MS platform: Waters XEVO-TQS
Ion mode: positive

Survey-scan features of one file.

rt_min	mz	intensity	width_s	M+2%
9.26	144.920	1.2e7	45	-
9.26	436.655	1.1e7	12	-
9.26	176.858	1.1e7	18	-
9.27	213.789	1.5e7	85	-
9.27	152.088	1.1e7	14	-
9.27	129.814	1.1e7	16	-
9.27	57.169	1.1e7	13	-
9.29	151.000	1.6e7	79	-
9.29	657.409	1.5e7	49	-
9.29	162.841	1.4e7	46	-
9.29	147.160	1.4e7	66	-
9.29	120.854	1.3e7	78	-
9.29	144.984	1.2e7	50	-
9.31	70.802	1.7e7	61	-
9.31	133.271	1.5e7	86	-
9.31	180.890	1.4e7	32	-
9.31	150.936	1.3e7	74	-
9.31	146.520	1.2e7	59	-
9.31	177.050	1.2e7	25	-
9.32	239.903	4.2e7	27	-
9.32	239.647	3.1e7	31	-
9.32	205.084	2.2e7	70	-
9.32	205.148	2.0e7	71	-
9.32	278.690	1.8e7	101	-
9.32	204.636	1.7e7	83	-
9.32	81.106	1.5e7	75	-
9.32	241.183	1.3e7	20	-
9.32	182.171	1.2e7	18	-
9.32	777.930	1.1e7	19	-
9.34	240.223	4.3e7	29	-
9.34	239.711	3.9e7	25	-
9.34	240.351	3.4e7	28	-
9.34	239.583	2.9e7	28	-
9.34	240.479	1.9e7	34	-
9.34	279.138	1.9e7	106	-
9.34	204.572	1.8e7	78	-
9.34	80.914	1.6e7	87	-
9.34	150.872	1.4e7	68	-
9.34	204.508	1.3e7	34	-
9.34	241.055	1.3e7	22	-
9.36	240.095	4.5e7	26	-
9.36	630.078	3.6e7	83	-
9.36	240.415	3.0e7	28	-
9.36	629.758	2.8e7	83	-
9.36	629.694	2.3e7	84	-
9.36	204.956	2.1e7	74	-
9.36	630.590	1.9e7	84	-
9.36	205.212	1.8e7	74	-
9.36	135.063	1.2e7	49	-
9.36	687.875	1.2e7	60	-
9.36	122.646	1.1e7	29	-
9.36	241.247	1.1e7	17	-
9.37	674.498	1.3e8	97	-
9.37	240.159	4.3e7	27	-
9.37	239.839	3.9e7	29	-
9.37	240.287	3.9e7	28	-
9.37	204.892	2.2e7	70	-
9.37	204.764	2.1e7	73	-
9.37	133.207	1.9e7	84	-
9.37	148.440	1.6e7	74	-
9.37	205.276	1.4e7	67	-
9.37	656.705	1.4e7	73	-
9.37	240.927	1.4e7	25	-
9.37	108.821	1.4e7	85	-
9.37	134.999	1.3e7	51	-
9.37	151.192	1.2e7	30	-
9.37	631.359	1.2e7	39	-
9.37	150.552	1.2e7	27	-
9.37	778.186	1.2e7	17	-
9.37	282.019	1.2e7	27	-
9.39	240.031	4.6e7	29	-
9.39	100.052	3.6e7	78	-
9.39	276.770	2.1e7	79	-
9.39	703.748	1.6e7	89	-
9.39	180.954	1.4e7	37	-
9.39	240.607	1.4e7	21	-
9.39	239.519	1.4e7	15	-
9.39	240.735	1.3e7	22	-
9.39	150.680	1.3e7	64	-
9.39	281.955	1.1e7	29	-
9.41	239.967	4.2e7	29	-
9.41	71.186	1.4e7	59	-
9.41	96.660	1.3e7	38	-
9.41	181.275	1.2e7	23	-
9.41	178.970	1.2e7	9	-
9.42	239.775	3.9e7	29	-
9.42	276.578	2.1e7	80	-
9.42	80.978	1.6e7	88	-
9.42	181.146	1.4e7	34	-
9.42	240.991	1.3e7	24	-
9.42	241.119	1.3e7	21	-
9.42	282.083	1.2e7	34	-
9.42	282.275	1.1e7	12	-
9.42	120.662	1.1e7	9	-
9.44	674.434	1.3e8	105	-
9.44	674.498	1.3e8	97	-
9.44	673.730	1.3e8	100	-
9.44	675.650	5.9e7	73	-
9.44	277.346	1.8e7	80	-
9.44	123.030	1.5e7	83	-
9.44	631.039	1.5e7	87	-
9.44	277.410	1.5e7	52	-
9.44	631.230	1.3e7	49	-
9.44	176.794	1.2e7	40	-
9.44	527.734	1.2e7	9	-
9.44	528.374	1.1e7	6	-
9.44	162.649	1.1e7	16	-
9.46	630.014	3.7e7	82	-
9.46	629.950	3.6e7	83	-
9.46	629.886	3.2e7	83	-
9.46	704.196	1.8e7	83	-
9.46	149.272	1.5e7	71	-
9.46	180.826	1.4e7	34	-
9.46	162.905	1.3e7	34	-
9.46	695.300	1.2e7	26	-
9.47	674.562	1.3e8	91	-
9.47	630.206	3.5e7	78	-
9.47	132.951	1.9e7	88	-
9.47	657.089	1.9e7	74	-
9.47	279.202	1.8e7	102	-
9.47	629.630	1.8e7	82	-
9.47	70.738	1.7e7	82	-
9.47	279.266	1.6e7	92	-
9.47	631.103	1.6e7	61	-
9.47	630.974	1.5e7	85	-
9.47	631.167	1.4e7	49	-
9.47	214.429	1.4e7	73	-
9.47	134.871	1.4e7	40	-
9.47	240.671	1.3e7	20	-
9.47	660.097	1.1e7	13	-
9.47	137.303	1.1e7	8	-
9.49	99.668	3.1e7	76	-
9.49	132.759	2.0e7	86	-
9.49	204.828	1.9e7	85	-
9.49	213.981	1.8e7	80	-
9.49	204.700	1.8e7	76	-
9.49	88.915	1.5e7	88	-
9.49	213.725	1.5e7	86	-
9.49	88.851	1.4e7	66	-
9.49	688.131	1.3e7	78	-
9.49	100.372	1.3e7	52	-
9.49	134.615	1.2e7	39	-
9.49	108.693	1.2e7	21	-
9.49	688.259	1.2e7	21	-
9.49	688.323	1.1e7	34	-
9.49	107.029	1.1e7	4	-
9.49	182.043	1.1e7	8	-
9.51	673.666	1.3e8	89	-
9.51	99.540	2.2e7	78	-
9.51	657.025	1.8e7	86	-
9.51	71.122	1.7e7	84	-
9.51	240.543	1.4e7	32	-
9.51	150.872	1.3e7	20	-
9.51	123.222	1.2e7	57	-
9.51	703.684	1.2e7	27	-
9.51	134.679	1.2e7	43	-
9.51	240.799	1.2e7	23	-
9.51	56.785	1.1e7	13	-
9.52	630.271	3.4e7	86	-
9.52	657.217	1.9e7	83	-
9.52	213.853	1.7e7	86	-
9.52	657.345	1.6e7	84	-
9.52	657.537	1.4e7	30	-
9.52	89.171	1.3e7	52	-
9.52	180.698	1.2e7	27	-
9.52	88.659	1.2e7	35	-
9.52	80.530	1.2e7	15	-
9.52	436.847	1.2e7	18	-
9.54	657.281	1.8e7	76	-
9.54	108.949	1.6e7	86	-
9.54	109.269	1.2e7	27	-
9.54	177.114	1.2e7	18	-
9.54	660.289	1.2e7	10	-
9.54	110.677	1.1e7	16	-
9.54	177.242	1.1e7	9	-
9.54	659.841	1.1e7	19	-
9.56	674.626	1.3e8	87	-
9.56	95.188	2.0e7	85	-
9.56	656.961	1.8e7	83	-
9.56	214.045	1.7e7	84	-
9.56	71.058	1.7e7	79	-
9.56	151.064	1.6e7	75	-
9.56	80.786	1.5e7	86	-
9.56	80.594	1.4e7	42	-
9.56	70.546	1.3e7	11	-
9.56	660.225	1.2e7	27	-
9.56	68.561	1.1e7	17	-
9.57	630.398	2.9e7	86	-
9.57	277.090	2.3e7	81	-
9.57	276.962	2.3e7	76	-
9.57	277.154	2.1e7	76	-
9.57	70.866	1.7e7	83	-
9.57	121.046	1.7e7	44	-
9.57	147.032	1.6e7	89	-
9.57	70.930	1.5e7	84	-
9.57	181.018	1.4e7	41	-
9.57	162.777	1.2e7	6	-
9.57	676.802	1.2e7	29	-
9.59	675.842	4.5e7	74	-
9.59	676.354	2.9e7	75	-
